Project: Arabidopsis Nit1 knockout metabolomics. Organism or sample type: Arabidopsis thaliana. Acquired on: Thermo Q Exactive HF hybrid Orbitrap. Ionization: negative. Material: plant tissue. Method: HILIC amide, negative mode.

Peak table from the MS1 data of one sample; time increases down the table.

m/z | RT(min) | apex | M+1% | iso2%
336.859 | 0.02 | 1.4e6 | - | -
141.867 | 0.06 | 5.1e5 | - | -
141.867 | 0.13 | 3.4e5 | - | -
116.927 | 0.14 | 2.2e5 | - | -
102.948 | 0.15 | 4.9e5 | - | -
160.841 | 0.17 | 2.3e6 | - | -
164.835 | 0.18 | 7.1e5 | - | -
116.927 | 0.20 | 2.7e5 | - | -
144.922 | 0.21 | 2.2e5 | - | -
116.927 | 0.23 | 2.9e5 | - | -
133.013 | 0.23 | 2.5e5 | - | -
146.965 | 0.24 | 9.6e5 | - | -
92.927 | 0.24 | 2.3e5 | - | -
119.946 | 0.25 | 5.4e5 | - | -
102.948 | 0.26 | 3.0e5 | - | -
133.013 | 0.29 | 2.5e5 | - | -
132.867 | 0.33 | 5.6e5 | - | -
160.841 | 0.34 | 1.9e6 | - | -
115.920 | 0.37 | 3.2e5 | - | -
144.922 | 0.38 | 2.9e5 | - | -
116.927 | 0.39 | 3.7e5 | - | -
160.841 | 0.40 | 1.7e6 | - | -
146.965 | 0.40 | 1.1e6 | - | -
101.023 | 0.40 | 2.1e5 | - | -
226.996 | 0.42 | 2.3e5 | - | -
89.023 | 0.42 | 2.2e5 | - | -
94.924 | 0.42 | 2.1e5 | - | -
133.013 | 0.43 | 2.9e5 | - | -
144.922 | 0.45 | 4.6e5 | - | -
191.019 | 0.46 | 2.9e5 | - | -
160.841 | 0.47 | 1.3e6 | - | -
116.927 | 0.49 | 8.1e5 | - | -
144.922 | 0.50 | 6.8e5 | - | -
100.932 | 0.52 | 2.2e6 | - | -
160.841 | 0.53 | 1.1e6 | - | -
115.920 | 0.54 | 7.9e5 | - | -
259.816 | 0.54 | 3.9e5 | - | -
255.822 | 0.55 | 1.2e6 | - | -
257.819 | 0.57 | 1.2e6 | - | -
92.927 | 0.57 | 3.2e5 | - | -
144.922 | 0.62 | 9.3e5 | - | -
115.920 | 0.62 | 9.0e5 | - | -
101.933 | 0.62 | 3.4e5 | - | -
162.939 | 0.63 | 2.6e5 | - | -
100.932 | 0.64 | 3.0e6 | - | -
116.927 | 0.65 | 1.1e6 | - | -
160.841 | 0.65 | 9.0e5 | - | -
119.946 | 0.65 | 6.3e5 | - | -
146.965 | 0.66 | 1.1e6 | - | -
133.013 | 0.66 | 2.8e5 | - | -
92.927 | 0.68 | 2.5e5 | - | -
115.920 | 0.70 | 9.6e5 | - | -
144.922 | 0.70 | 9.4e5 | - | -
169.833 | 0.70 | 2.3e5 | - | -
132.867 | 0.71 | 3.9e5 | - | -
101.933 | 0.71 | 3.4e5 | - | -
146.965 | 0.72 | 1.1e6 | - | -
237.017 | 0.72 | 3.0e5 | - | -
165.020 | 0.73 | 5.8e5 | - | -
144.964 | 0.73 | 2.6e5 | - | -
133.013 | 0.73 | 2.4e5 | - | -
141.020 | 0.74 | 2.7e6 | 8 | -
140.024 | 0.74 | 4.2e5 | - | -
239.032 | 0.74 | 3.4e5 | 13 | -
169.015 | 0.74 | 2.7e5 | - | -
118.004 | 0.75 | 2.4e6 | 5 | -
161.010 | 0.75 | 1.2e6 | 7 | -
150.996 | 0.75 | 6.8e5 | - | -
109.998 | 0.76 | 1.4e6 | - | -
116.024 | 0.76 | 3.5e6 | 6 | -
91.002 | 0.76 | 1.8e6 | - | -
155.035 | 0.76 | 3.6e5 | 8 | -
222.042 | 0.76 | 2.3e5 | - | -
130.040 | 0.77 | 3.0e5 | - | -
209.046 | 0.77 | 2.3e5 | - | -
108.985 | 0.78 | 2.4e6 | - | -
195.810 | 0.78 | 2.2e6 | 2 | -
144.019 | 0.78 | 6.3e5 | 8 | -
152.009 | 0.78 | 3.9e5 | - | -
81.974 | 0.78 | 3.6e5 | - | -
155.865 | 0.78 | 2.2e5 | - | -
198.905 | 0.79 | 2.6e6 | - | -
215.932 | 0.79 | 1.9e6 | - | -
200.902 | 0.79 | 1.6e6 | - | -
217.929 | 0.79 | 1.4e6 | - | -
117.020 | 0.79 | 7.3e5 | - | -
247.957 | 0.79 | 5.7e5 | - | -
198.874 | 0.79 | 5.1e5 | - | -
121.003 | 0.79 | 4.8e5 | - | -
153.868 | 0.79 | 3.4e5 | - | -
100.926 | 0.79 | 3.2e5 | - | -
202.899 | 0.79 | 2.7e5 | - | -
102.949 | 0.79 | 2.6e5 | - | -
82.953 | 0.79 | 2.5e5 | - | -
100.963 | 0.79 | 2.2e5 | - | -
91.002 | 0.80 | 1.8e6 | - | -
227.990 | 0.80 | 1.7e6 | 8 | -
94.003 | 0.80 | 7.7e5 | - | -
271.995 | 0.80 | 5.2e5 | - | -
100.927 | 0.80 | 2.8e5 | - | -
220.887 | 0.80 | 2.4e6 | - | -
222.884 | 0.80 | 1.5e6 | - | -
236.861 | 0.80 | 8.9e5 | - | -
238.858 | 0.80 | 6.6e5 | - | -
118.015 | 0.80 | 4.9e5 | - | -
273.992 | 0.80 | 3.8e5 | - | -
489.278 | 0.80 | 3.0e5 | 28 | -
224.881 | 0.80 | 2.5e5 | - | -
133.023 | 0.81 | 2.3e5 | - | -
61.987 | 0.82 | 3.1e6 | - | -
163.947 | 0.82 | 2.3e6 | 4 | 9
112.998 | 0.82 | 6.9e5 | - | -
183.926 | 0.82 | 4.6e5 | - | -
119.946 | 0.83 | 2.4e5 | - | -
128.964 | 0.83 | 8.2e5 | - | -
112.985 | 0.83 | 4.2e5 | - | -
144.922 | 0.84 | 9.2e5 | - | -
116.927 | 0.84 | 8.7e5 | - | -
146.965 | 0.84 | 7.0e5 | - | -
119.946 | 0.84 | 4.6e5 | - | -
146.035 | 0.84 | 4.2e5 | - | -
85.998 | 0.84 | 3.9e5 | - | -
168.020 | 0.84 | 3.8e5 | - | -
215.019 | 0.84 | 3.5e5 | - | -
274.955 | 0.84 | 2.6e5 | - | -
92.927 | 0.84 | 2.3e5 | - | -
61.987 | 0.85 | 3.6e6 | - | -
165.040 | 0.87 | 1.2e6 | 4 | -
239.060 | 0.87 | 1.2e6 | - | -
313.079 | 0.87 | 1.0e6 | - | -
115.920 | 0.87 | 7.8e5 | - | -
223.028 | 0.87 | 2.6e5 | - | -
91.021 | 0.87 | 2.5e5 | - | -
250.936 | 0.87 | 2.1e5 | - | -
675.877 | 0.89 | 3.5e5 | - | -
660.883 | 0.90 | 9.8e5 | 16 | 64
658.886 | 0.90 | 8.5e5 | 19 | -
677.874 | 0.90 | 3.8e5 | - | -
656.889 | 0.90 | 3.6e5 | - | -
664.878 | 0.90 | 2.8e5 | - | -
648.857 | 0.90 | 2.7e5 | 17 | -
679.871 | 0.90 | 2.5e5 | - | -
570.877 | 0.91 | 3.5e6 | 15 | 32
564.886 | 0.91 | 3.3e6 | 17 | -
520.877 | 0.91 | 1.9e6 | 13 | 92
583.873 | 0.91 | 1.7e6 | 14 | 92
554.857 | 0.91 | 9.9e5 | 14 | -
524.871 | 0.91 | 9.4e5 | 12 | 31
587.867 | 0.91 | 8.2e5 | 12 | 30
518.880 | 0.91 | 8.1e5 | 15 | -
581.876 | 0.91 | 6.9e5 | 14 | -
410.908 | 0.91 | 5.9e5 | - | -
408.911 | 0.91 | 3.6e5 | - | -
650.854 | 0.91 | 3.6e5 | 17 | 66
412.905 | 0.91 | 3.4e5 | - | -
62.987 | 0.91 | 2.5e5 | - | -
63.209 | 0.91 | 2.4e5 | - | -
574.871 | 0.91 | 2.2e5 | - | -
181.837 | 0.91 | 2.2e5 | - | -
129.935 | 0.91 | 2.2e5 | - | -
153.936 | 0.91 | 2.2e5 | - | -
478.873 | 0.91 | 3.9e6 | 10 | 22
432.868 | 0.91 | 3.4e6 | 9 | 24
558.851 | 0.91 | 2.7e6 | 13 | 66
468.845 | 0.91 | 2.7e6 | 10 | 27
556.854 | 0.91 | 2.4e6 | 14 | -
462.854 | 0.91 | 2.2e6 | 10 | -
280.931 | 0.91 | 1.3e6 | - | -
282.928 | 0.91 | 1.2e6 | - | -
80.974 | 0.91 | 9.5e5 | - | -
112.984 | 0.91 | 9.4e5 | - | -
322.899 | 0.91 | 8.3e5 | 11 | -
562.845 | 0.91 | 6.6e5 | 15 | 26
233.155 | 0.91 | 4.4e5 | - | -
284.925 | 0.91 | 4.0e5 | - | -
82.971 | 0.91 | 3.5e5 | - | -
109.998 | 0.91 | 2.8e5 | - | -
128.958 | 0.91 | 2.7e5 | - | -
89.023 | 0.91 | 2.6e5 | - | -
326.937 | 0.91 | 2.5e5 | - | -
328.934 | 0.91 | 2.4e5 | - | -
173.925 | 0.91 | 2.4e5 | - | -
491.870 | 0.92 | 1.8e6 | 11 | 83
495.864 | 0.92 | 6.7e5 | 14 | 26
272.005 | 0.92 | 5.5e5 | 15 | -
473.283 | 0.92 | 5.2e5 | 35 | -
119.024 | 0.92 | 4.2e5 | - | -
123.001 | 0.92 | 2.6e5 | - | -
100.932 | 0.93 | 3.0e6 | - | -
91.002 | 0.93 | 1.7e6 | - | -
489.873 | 0.93 | 9.4e5 | 8 | -
458.103 | 0.93 | 6.2e5 | 18 | -
147.030 | 0.93 | 5.2e5 | - | -
101.933 | 0.93 | 3.7e5 | - | -
179.840 | 0.93 | 2.8e5 | - | -
116.024 | 0.94 | 2.8e6 | 6 | -
118.040 | 0.94 | 1.8e6 | 7 | -
116.927 | 0.94 | 1.3e6 | - | -
142.040 | 0.94 | 1.1e6 | 7 | -
156.056 | 0.94 | 5.4e5 | 12 | -
